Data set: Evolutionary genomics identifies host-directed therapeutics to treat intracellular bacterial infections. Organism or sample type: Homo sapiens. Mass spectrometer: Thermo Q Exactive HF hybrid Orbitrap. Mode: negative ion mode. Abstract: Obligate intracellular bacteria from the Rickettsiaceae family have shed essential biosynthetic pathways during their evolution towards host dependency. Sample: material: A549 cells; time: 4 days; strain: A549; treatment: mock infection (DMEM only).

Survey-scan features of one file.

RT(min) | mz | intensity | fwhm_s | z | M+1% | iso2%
12.30 | 1307.9575 | 2.9e5 | 9 | - | - | -
12.30 | 1248.9300 | 2.6e5 | 9 | 1 | 65 | -
12.31 | 350.1255 | 3.9e5 | 43 | - | - | -
12.31 | 1331.0930 | 2.8e5 | 12 | - | - | -
12.31 | 1234.9742 | 2.0e5 | 6 | 1 | 51 | -
12.31 | 460.3304 | 2.8e5 | 34 | - | - | -
12.31 | 1319.0486 | 2.7e5 | 9 | - | - | -
12.31 | 307.0776 | 2.0e5 | 14 | - | - | -
12.31 | 1417.1449 | 1.9e5 | 18 | - | - | -
12.32 | 1316.0758 | 3.9e5 | 16 | - | - | -
12.33 | 267.1439 | 1.7e5 | 26 | - | - | -
12.33 | 652.5249 | 2.1e5 | 52 | - | - | -
12.33 | 1441.2939 | 2.0e5 | 2 | - | - | -
12.33 | 1173.9177 | 1.7e5 | 14 | - | - | -
12.34 | 1371.1378 | 7.1e5 | 22 | - | - | -
12.34 | 1443.2696 | 3.3e5 | 2 | 1 | 109 | 52
12.34 | 1426.2760 | 2.6e5 | 2 | 1 | 113 | -
12.35 | 1320.0457 | 2.7e5 | 9 | - | - | -
12.36 | 1318.0765 | 2.5e5 | 15 | - | - | -
12.36 | 274.1814 | 1.8e5 | 36 | - | - | -
12.36 | 1187.9328 | 2.7e5 | 6 | 1 | 93 | 61
12.36 | 373.1980 | 2.7e5 | 28 | - | - | -
12.37 | 1432.1673 | 4.1e5 | 21 | - | - | -
12.37 | 1330.0912 | 3.8e5 | 18 | - | - | -
12.37 | 355.1872 | 2.2e5 | 26 | - | - | -
12.37 | 1406.1019 | 2.1e5 | 17 | 1 | 108 | -
12.37 | 1321.0452 | 1.9e5 | 13 | 1 | 66 | -
12.38 | 301.7894 | 2.4e5 | 13 | - | - | -
12.38 | 1444.1778 | 2.2e5 | 17 | - | - | -
12.38 | 236.1051 | 8.0e5 | 51 | - | - | -
12.38 | 1372.1390 | 5.6e5 | 19 | 1 | 51 | -
12.38 | 1390.1171 | 3.0e5 | 14 | - | - | -
12.38 | 625.5056 | 2.8e5 | 55 | - | - | -
12.38 | 1292.0267 | 1.9e5 | 12 | - | - | -
12.39 | 1230.9815 | 2.3e5 | 16 | - | - | -
12.40 | 822.6151 | 2.2e5 | 20 | - | - | -
12.40 | 1504.2014 | 1.7e5 | 22 | - | - | -
12.40 | 1393.0895 | 2.1e5 | 15 | - | - | -
12.42 | 1229.9794 | 2.2e5 | 16 | - | - | -
12.42 | 271.2280 | 2.2e5 | 14 | - | - | -
12.43 | 313.1645 | 3.9e5 | 29 | 1 | 25 | -
12.43 | 1433.1427 | 4.2e5 | 16 | - | - | -
12.43 | 1391.0913 | 3.1e5 | 12 | 1 | 90 | -
12.43 | 417.2108 | 2.2e5 | 14 | - | - | -
12.43 | 1409.1150 | 2.2e5 | 6 | - | - | -
12.43 | 1436.1360 | 1.9e5 | 15 | - | - | -
12.44 | 266.1514 | 3.9e5 | 37 | - | - | -
12.44 | 381.2317 | 2.8e5 | 14 | - | - | -
12.44 | 1443.1772 | 2.6e5 | 17 | - | - | -
12.44 | 299.1489 | 1.7e5 | 37 | - | - | -
12.45 | 397.2264 | 4.9e5 | 33 | - | - | -
12.45 | 705.5663 | 2.0e5 | 26 | - | - | -
12.45 | 1502.1966 | 1.8e5 | 15 | 1 | 105 | -
12.45 | 299.2591 | 1.7e5 | 54 | - | - | -
12.46 | 353.2003 | 8.1e5 | 39 | 1 | 21 | -
12.46 | 1434.1359 | 4.6e5 | 14 | 1 | 61 | -
12.46 | 1442.1762 | 2.3e5 | 15 | - | - | -
12.47 | 1408.1123 | 2.1e5 | 11 | - | - | -
12.47 | 1545.2444 | 2.1e5 | 14 | 1 | 79 | -
12.47 | 341.1955 | 2.0e5 | 41 | - | - | -
12.48 | 310.1770 | 2.1e5 | 20 | - | - | -
12.48 | 279.1636 | 2.7e5 | 35 | - | - | -
12.50 | 1553.3048 | 2.4e5 | 22 | - | - | -
12.50 | 295.2277 | 3.1e5 | 54 | - | - | -
12.50 | 465.3047 | 2.0e5 | 27 | - | - | -
12.50 | 409.2912 | 1.8e5 | 17 | - | - | -
12.51 | 312.1721 | 1.5e6 | 36 | - | - | -
12.51 | 434.3385 | 1.3e6 | 42 | 1 | 16 | 5
12.51 | 356.1717 | 4.2e5 | 27 | - | - | -
12.51 | 323.1866 | 2.5e5 | 27 | - | - | -
12.51 | 567.2823 | 2.1e5 | 10 | - | - | -
12.52 | 424.1778 | 5.0e5 | 24 | - | - | -
12.52 | 290.9689 | 4.7e5 | 28 | - | - | -
12.52 | 626.5485 | 2.1e5 | 23 | 1 | 45 | -
12.53 | 309.1740 | 1.2e6 | 38 | - | - | -
12.53 | 411.1652 | 2.0e5 | 28 | - | - | -
12.53 | 509.3524 | 1.8e5 | 11 | - | - | -
12.53 | 526.2479 | 1.7e5 | 20 | - | - | -
12.53 | 337.2055 | 3.8e5 | 36 | - | - | -
12.53 | 598.5174 | 2.4e5 | 17 | - | - | -
12.53 | 305.2156 | 2.4e5 | 22 | - | - | -
12.54 | 231.9432 | 2.1e5 | 17 | - | - | -
12.54 | 1544.2433 | 1.7e5 | 18 | - | - | -
12.55 | 410.1618 | 7.5e5 | 29 | - | - | -
12.55 | 382.1306 | 3.6e5 | 26 | - | - | -
12.55 | 553.2669 | 2.4e5 | 13 | - | - | -
12.55 | 321.2104 | 2.2e5 | 26 | - | - | -
12.59 | 497.1677 | 4.4e5 | 36 | - | - | -
12.62 | 263.9499 | 2.3e5 | 26 | - | - | -
12.66 | 288.0307 | 1.3e6 | 29 | 1 | 14 | -
12.66 | 481.3314 | 2.5e5 | 73 | - | - | -
12.67 | 288.9954 | 3.9e5 | 28 | 1 | 20 | -
12.68 | 258.9008 | 3.9e5 | 7 | 1 | 25 | -
12.68 | 595.0483 | 2.8e5 | 6 | - | - | -
12.69 | 243.9530 | 7.1e5 | 9 | - | - | -
12.69 | 498.0607 | 4.0e5 | 7 | 1 | 36 | -
12.69 | 377.0115 | 1.7e5 | 6 | 1 | 32 | -
12.70 | 471.0415 | 2.8e5 | 6 | 1 | 38 | 40
12.70 | 596.0492 | 1.8e5 | 5 | 1 | 35 | -
12.70 | 274.0153 | 1.8e5 | 10 | - | - | -
12.71 | 436.0738 | 2.3e5 | 7 | 1 | 37 | -
12.71 | 340.9402 | 2.3e5 | 5 | - | - | -
12.72 | 404.1049 | 2.8e5 | 4 | 1 | 19 | -
12.72 | 285.9790 | 2.0e5 | 3 | - | - | -
12.72 | 341.1091 | 3.6e5 | 4 | 1 | 16 | -
12.72 | 257.9839 | 3.4e5 | 3 | - | - | -
12.72 | 555.2210 | 3.0e5 | 15 | - | - | -
12.72 | 377.0860 | 2.4e5 | 3 | - | - | -
12.72 | 243.9679 | 2.3e5 | 7 | - | - | -
12.73 | 421.2999 | 2.5e5 | 4 | 1 | 26 | -
12.73 | 232.9246 | 1.9e5 | 1 | - | - | -
12.73 | 519.1494 | 1.7e5 | 16 | 1 | 20 | -
12.74 | 273.9790 | 1.7e6 | 8 | 1 | 10 | -
12.74 | 286.1120 | 3.2e5 | 2 | - | - | -
12.74 | 221.0042 | 2.1e5 | 2 | - | - | -
12.74 | 303.0077 | 2.0e5 | 1 | - | - | -
12.74 | 302.0889 | 2.0e5 | 2 | - | - | -
12.74 | 272.0964 | 1.8e5 | 2 | - | - | -
12.74 | 440.9985 | 1.6e6 | 1 | - | - | -
12.74 | 455.0144 | 1.5e6 | 1 | 1 | 14 | -
12.74 | 291.0078 | 1.5e6 | 2 | 1 | 7 | -
12.74 | 358.1517 | 1.2e6 | 3 | 1 | 20 | 5
12.74 | 523.0021 | 1.2e6 | 1 | 1 | 15 | -
12.74 | 387.0267 | 1.2e6 | 1 | - | - | -
12.74 | 244.0648 | 1.1e6 | 2 | 1 | 11 | 4
12.74 | 537.0179 | 1.0e6 | 1 | - | - | -
12.74 | 226.0903 | 9.2e5 | 2 | 1 | 9 | 5
12.74 | 305.0234 | 8.5e5 | 1 | - | - | -
12.74 | 508.9861 | 7.6e5 | 1 | - | - | -
12.74 | 298.1303 | 7.5e5 | 3 | 1 | 14 | 7
12.74 | 605.0058 | 7.3e5 | 1 | - | - | -
12.74 | 469.0298 | 7.2e5 | 1 | - | - | -
12.74 | 276.9920 | 7.0e5 | 1 | - | - | -
12.74 | 426.9826 | 6.3e5 | 1 | - | - | -
12.74 | 344.1358 | 6.2e5 | 2 | 1 | 21 | -
12.74 | 344.9795 | 5.5e5 | 1 | - | - | -
12.74 | 619.0212 | 5.5e5 | 1 | - | - | -
12.74 | 316.1044 | 5.1e5 | 2 | 1 | 15 | -
12.74 | 538.9763 | 4.8e5 | 1 | - | - | -
12.74 | 590.9901 | 4.7e5 | 1 | - | - | -
12.74 | 256.0833 | 4.5e5 | 2 | - | - | -
12.74 | 388.9850 | 4.5e5 | 1 | - | - | -
12.74 | 470.9882 | 4.4e5 | 1 | - | - | -
12.74 | 456.9728 | 4.1e5 | 1 | - | - | -
12.74 | 551.0338 | 3.6e5 | 1 | - | - | -
12.74 | 552.9924 | 3.5e5 | 1 | - | - | -
12.74 | 351.0841 | 3.5e5 | 2 | 1 | 16 | -
12.74 | 687.0088 | 3.4e5 | 1 | - | - | -
12.74 | 230.0489 | 3.3e5 | 2 | - | - | -
12.74 | 672.9941 | 3.0e5 | 1 | - | - | -
12.74 | 374.9693 | 2.9e5 | 1 | - | - | -
12.74 | 701.0245 | 2.7e5 | 1 | - | - | -
12.74 | 524.9605 | 2.5e5 | 1 | - | - | -
12.74 | 262.0212 | 2.5e5 | 3 | - | - | -
12.74 | 620.9785 | 2.4e5 | 1 | - | - | -
12.74 | 223.0196 | 2.4e5 | 1 | - | - | -
12.74 | 494.9707 | 2.2e5 | 1 | - | - | -
12.74 | 634.9928 | 2.2e5 | 1 | - | - | -
12.74 | 403.0001 | 2.1e5 | 1 | - | - | -
12.74 | 485.0041 | 1.9e5 | 2 | - | - | -
12.74 | 576.9745 | 1.9e5 | 1 | - | - | -
12.74 | 442.9567 | 1.8e5 | 1 | - | - | -
12.74 | 754.9965 | 1.7e5 | 1 | - | - | -
12.75 | 495.0068 | 1.7e5 | 2 | - | - | -
12.76 | 282.9485 | 2.3e5 | 5 | - | - | -
12.76 | 350.9362 | 1.9e5 | 3 | - | - | -
12.76 | 268.9330 | 1.8e5 | 4 | - | - | -
